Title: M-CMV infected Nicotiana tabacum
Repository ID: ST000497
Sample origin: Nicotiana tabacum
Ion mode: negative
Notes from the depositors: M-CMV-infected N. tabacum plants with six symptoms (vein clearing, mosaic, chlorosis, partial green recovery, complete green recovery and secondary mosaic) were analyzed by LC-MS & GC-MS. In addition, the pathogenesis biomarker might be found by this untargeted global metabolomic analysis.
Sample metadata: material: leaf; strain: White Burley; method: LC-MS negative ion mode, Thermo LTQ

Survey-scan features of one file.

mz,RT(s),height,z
445.1,71,6.3e2,-
301.0,71,6.3e2,-
278.6,71,1.8e3,-
281.1,71,1.2e3,-
358.1,71,8.6e2,-
225.9,72,4.4e3,-
229.9,72,2.0e3,-
228.1,72,1.5e3,-
285.8,72,1.3e3,-
300.1,72,6.7e2,-
141.0,73,1.4e3,-
326.9,73,7.4e2,-
278.4,74,9.8e2,-
310.2,74,8.5e2,-
150.1,75,4.3e3,-
282.1,75,7.1e2,-
294.3,75,6.6e2,-
250.8,75,7.6e2,-
373.2,76,7.0e2,-
239.0,76,6.5e2,-
433.2,76,8.1e2,-
216.1,76,6.8e2,-
459.1,77,1.6e3,-
236.1,77,1.2e3,-
319.3,77,9.6e2,-
460.2,77,8.5e2,1
396.8,77,7.9e2,1
217.0,77,1.7e3,-
503.1,77,9.2e2,1
610.1,77,9.2e2,-
208.0,78,4.4e3,-
314.1,78,6.5e2,-
170.1,79,1.5e3,-
160.3,79,1.5e3,-
353.1,79,1.1e3,1
500.2,80,5.1e3,-
142.0,80,2.8e3,-
361.1,80,1.9e3,1
285.2,80,1.2e3,-
611.3,80,1.1e3,-
311.1,80,1.2e3,-
358.1,80,6.5e2,-
862.9,81,1.1e3,-
291.1,81,1.0e3,-
234.2,82,1.8e3,-
342.9,82,1.7e3,-
96.2,82,1.7e3,-
86.2,82,1.5e3,-
299.2,82,7.3e2,-
509.1,82,6.7e2,-
111.0,82,4.8e3,-
289.0,82,2.8e3,1
190.3,82,1.6e3,-
295.0,82,1.4e3,-
326.9,82,1.3e3,1
488.0,82,1.3e3,1
415.4,82,1.2e3,-
400.3,82,1.2e3,-
205.0,83,4.0e3,-
267.0,83,2.8e3,-
250.8,83,2.6e3,-
286.3,83,1.4e3,-
206.1,83,1.3e3,-
381.2,83,1.1e3,-
423.3,83,9.3e2,-
382.1,83,6.9e2,-
194.9,83,5.8e3,1
192.8,83,4.0e3,-
192.1,83,3.3e3,-
194.2,83,2.7e3,-
309.1,83,1.3e3,1
323.2,83,1.3e3,-
265.0,83,1.2e3,-
366.3,83,1.1e3,-
370.1,83,9.2e2,-
321.2,83,7.8e2,-
365.2,83,7.0e2,-
344.1,84,4.3e3,1
249.1,84,1.6e3,-
294.3,84,8.4e2,-
419.2,84,7.2e2,-
156.3,84,8.2e2,-
727.3,85,1.5e3,1
403.0,85,6.8e2,-
355.1,85,2.6e3,-
222.1,85,1.5e3,-
325.0,85,1.1e3,-
281.0,86,4.3e3,-
315.1,86,2.8e3,1
437.2,86,1.7e3,-
302.0,86,1.2e3,-
278.6,86,8.1e2,-
317.5,86,7.1e2,-
314.9,86,1.8e3,-
259.0,86,6.9e2,-
140.0,87,1.8e3,-
421.3,87,1.8e3,-
210.0,87,1.1e3,-
497.3,87,7.2e2,1
764.3,87,6.2e2,1
460.0,87,1.5e3,1
271.1,87,1.4e3,-
386.2,87,6.4e2,-
327.0,87,6.4e2,-
459.1,87,6.4e2,-
216.1,88,3.0e3,-
433.2,88,1.6e3,-
277.1,88,9.8e2,-
665.1,88,7.2e2,-
267.2,89,1.5e3,-
176.0,89,1.1e3,-
154.1,89,2.1e3,-
500.2,90,1.1e3,-
293.2,90,2.1e3,-
279.9,90,8.0e2,-
242.0,90,7.7e2,-
292.7,91,1.0e3,-
335.2,91,9.4e2,-
270.4,91,7.8e2,-
132.1,91,3.3e3,-
296.1,91,7.8e2,-
675.1,91,6.2e2,-
257.0,92,2.2e3,-
309.1,92,9.8e2,-
262.9,92,7.0e2,-
644.1,92,6.3e2,1
267.2,92,2.6e3,-
222.1,92,2.0e3,-
266.3,92,8.9e2,-
501.3,93,4.0e3,1
254.5,93,3.2e3,-
250.1,93,1.6e3,-
357.0,93,6.5e2,-
343.1,93,2.5e3,-
344.1,93,9.9e2,-
727.2,94,3.2e3,1
251.2,94,3.1e3,-
359.2,94,2.3e3,-
382.2,94,1.5e3,1
236.2,94,1.3e3,-
378.2,94,6.7e2,-
419.2,94,2.8e3,1
371.0,94,8.3e2,-
418.1,94,7.8e2,-
139.0,95,2.2e3,-
430.9,95,1.5e3,-
827.3,95,6.7e2,-
375.2,95,9.5e2,-
207.0,96,3.6e3,1
454.3,96,7.8e2,1
634.1,96,7.7e2,-
180.0,96,3.2e3,-
269.1,96,2.9e3,-
355.1,96,2.7e3,1
170.0,96,2.1e3,-
233.2,96,1.9e3,-
433.6,96,1.1e3,-
268.1,96,1.1e3,-
270.0,96,9.6e2,-
417.0,96,9.4e2,-
437.2,96,7.8e2,-
194.0,96,7.2e2,-
293.1,96,5.7e3,-
363.1,96,1.3e3,-
174.1,96,6.7e2,-
377.1,97,1.9e3,-
421.2,97,1.6e3,1
195.9,97,8.9e2,-
237.4,97,7.1e2,-
373.0,97,2.6e3,1
232.1,97,2.5e3,-
335.1,97,1.1e3,-
290.2,97,8.8e2,-
278.2,97,8.7e2,-
414.7,97,8.5e2,-
666.3,98,2.0e3,1
305.1,98,9.3e2,-
263.0,98,9.2e2,-
380.1,98,8.3e2,-
332.1,98,2.1e3,-
229.0,98,1.6e3,-
96.1,98,1.2e3,-
281.2,98,1.1e3,-
331.2,99,3.1e3,-
446.3,99,2.1e3,-
110.1,99,1.4e3,-
447.3,99,1.5e3,1
370.2,99,8.3e2,-
291.0,99,6.8e2,-
357.1,100,2.4e3,1
325.3,100,1.0e3,-
424.1,100,7.9e2,-
220.3,100,7.8e2,-
154.0,101,4.6e3,-
267.1,101,2.0e3,-
176.1,101,1.6e3,-
266.0,101,1.4e3,-
417.3,101,9.1e2,-
86.3,101,2.5e3,-
352.1,101,1.3e3,-
420.2,101,9.7e2,-
301.0,102,2.1e3,1
369.2,102,1.6e3,-
499.0,102,6.3e2,-
529.1,102,2.1e3,1
367.3,102,1.4e3,1
433.3,102,8.9e2,-
384.2,102,8.5e2,-
571.2,102,7.8e2,-
337.3,102,7.5e2,-
361.0,102,6.7e2,-
434.3,102,6.7e2,-
136.0,103,4.9e3,-
132.2,103,4.2e3,-
194.3,103,1.1e3,-
314.2,103,6.9e2,-
328.1,103,4.5e3,1
250.1,103,7.3e2,-
201.0,104,2.8e3,-
666.3,104,1.8e3,1
351.1,104,1.4e3,-
299.1,104,9.0e2,-
231.0,104,2.2e3,-
217.0,104,1.2e3,-
358.1,104,1.1e3,-
288.8,104,6.3e2,-
187.1,105,5.8e3,-
293.1,105,1.4e3,-
429.1,105,7.2e2,-
425.3,105,6.3e2,-
372.2,105,1.9e3,-
402.8,105,9.2e2,-
385.1,106,5.4e3,1
403.2,106,7.9e2,-
339.1,106,2.7e3,-
447.2,106,1.8e3,1
515.2,107,1.1e3,-
194.0,107,7.7e2,-
296.5,107,7.1e2,-
258.4,107,6.6e2,-
207.0,107,1.5e3,-
334.9,107,8.0e2,-
431.4,107,7.2e2,-
343.2,108,5.4e3,1
262.3,108,1.1e3,-
335.1,108,8.2e2,-
315.4,108,6.6e2,-
317.2,108,1.6e3,-
306.4,108,1.5e3,-
291.1,108,1.0e3,-
361.2,108,8.0e2,-
505.2,109,1.0e3,-
422.3,109,6.2e2,-
428.7,110,7.6e2,-
287.2,110,7.2e2,-
327.1,110,7.1e2,-
83.1,111,5.3e3,1
243.1,111,2.1e3,-
278.3,111,6.3e2,-
381.1,112,1.5e3,-
301.0,112,1.2e3,-
254.4,112,3.3e3,-
311.2,112,2.7e3,1
509.1,112,2.3e3,-
280.6,112,6.6e2,-
393.0,112,6.2e2,-
155.0,113,4.8e3,-
504.3,113,2.4e3,-
433.0,113,1.5e3,-
285.0,113,1.5e3,-
405.2,113,7.7e2,-
220.2,113,7.5e2,-
345.1,114,3.0e3,1
337.1,114,1.6e3,-
142.0,114,2.0e3,-
304.0,114,7.7e2,-
314.5,114,6.9e2,-
230.1,115,2.9e3,-
240.0,115,2.7e3,-
315.1,115,2.7e3,1
385.2,115,2.2e3,1
279.0,115,2.2e3,-
244.1,115,2.0e3,-
342.1,115,1.9e3,-
218.0,115,1.7e3,-
384.2,115,1.6e3,-
554.4,115,1.4e3,1
231.0,115,1.3e3,-
233.9,115,1.3e3,-
289.2,115,1.2e3,-
343.1,115,1.2e3,-
333.8,115,1.1e3,-
452.2,115,9.7e2,-
539.4,115,8.9e2,-
246.1,115,8.7e2,-
359.3,115,8.1e2,-
258.2,115,7.5e2,-
556.4,115,6.7e2,-
365.3,115,6.3e2,-
229.0,115,2.4e3,-
383.2,115,1.3e3,-
228.1,115,1.1e3,-
333.0,115,1.1e3,-
382.2,115,1.1e3,-
242.1,115,1.1e3,-
344.4,115,8.2e2,-
341.0,115,7.3e2,-
290.0,115,6.8e2,-
357.4,115,6.4e2,-
397.3,115,6.4e2,-
442.2,115,6.2e2,-
307.2,116,1.4e3,-
233.1,116,1.4e3,-
207.0,116,1.1e3,-
132.2,116,4.2e3,-
270.1,116,1.9e3,-
373.2,116,1.1e3,-
235.2,116,1.1e3,-
358.2,116,9.8e2,-
222.1,117,2.5e3,-
369.0,117,2.1e3,1
236.1,117,2.0e3,-
247.1,117,1.9e3,-
248.1,117,1.3e3,-
281.3,117,1.2e3,-
325.4,117,1.1e3,-
225.9,117,8.6e2,-
353.2,117,3.3e3,-
403.2,117,2.0e3,-
399.9,117,9.2e2,-
223.9,117,8.3e2,-
260.0,117,6.8e2,-
208.1,117,1.1e3,-
176.1,117,1.0e3,-
551.4,117,6.9e2,-
544.1,118,1.1e3,1
265.1,118,3.0e3,-
419.1,118,8.0e2,-
500.0,118,7.9e2,-
327.2,119,1.8e3,1
331.1,119,9.9e2,1
257.2,119,9.3e2,-
836.8,119,7.6e2,-
456.3,119,7.2e2,-
264.3,119,9.3e2,-
574.3,119,6.5e2,-
504.2,120,1.7e3,1
329.2,120,8.3e2,-
535.1,120,7.2e2,-
515.3,120,2.5e3,1
277.2,120,6.6e2,-
480.6,120,6.3e2,-
352.9,121,4.7e3,1
241.1,121,2.6e3,-
401.2,121,2.0e3,-
499.2,121,9.5e2,-
309.1,121,9.0e2,-
345.1,122,1.5e3,-
436.2,122,1.5e3,1
275.0,122,1.0e3,-
194.1,122,9.9e2,-
593.2,122,8.7e2,-
359.1,122,7.4e2,-
536.3,122,6.5e2,1
433.3,122,6.2e2,-
357.0,122,6.5e2,-
372.2,123,8.9e2,-
453.4,123,8.1e2,-
286.1,123,6.4e2,-
363.1,123,6.3e2,-
504.2,124,2.0e3,1
407.1,124,1.5e3,1
382.2,124,1.2e3,-
575.6,124,8.2e2,-
156.1,124,1.1e3,-
455.0,124,7.6e2,1
403.2,125,1.5e3,-
449.2,125,1.4e3,-
353.2,125,1.3e3,-
498.8,125,6.2e2,-
411.1,125,1.4e3,-
624.4,125,6.4e2,-
278.2,126,8.6e2,-
401.2,126,7.2e2,-
543.9,126,3.7e3,1
182.0,127,3.8e3,-
289.2,127,2.6e3,1
688.2,127,2.5e3,1
337.2,127,1.7e3,-
513.2,127,1.0e3,1
339.2,127,8.1e2,1
359.1,127,7.5e2,-
328.7,127,6.3e2,-
592.2,127,5.2e3,1
295.4,127,2.4e3,1
86.2,127,1.1e3,-
263.1,128,2.4e3,-
192.2,128,2.0e3,-
221.1,128,8.9e2,-
206.1,128,7.8e2,-
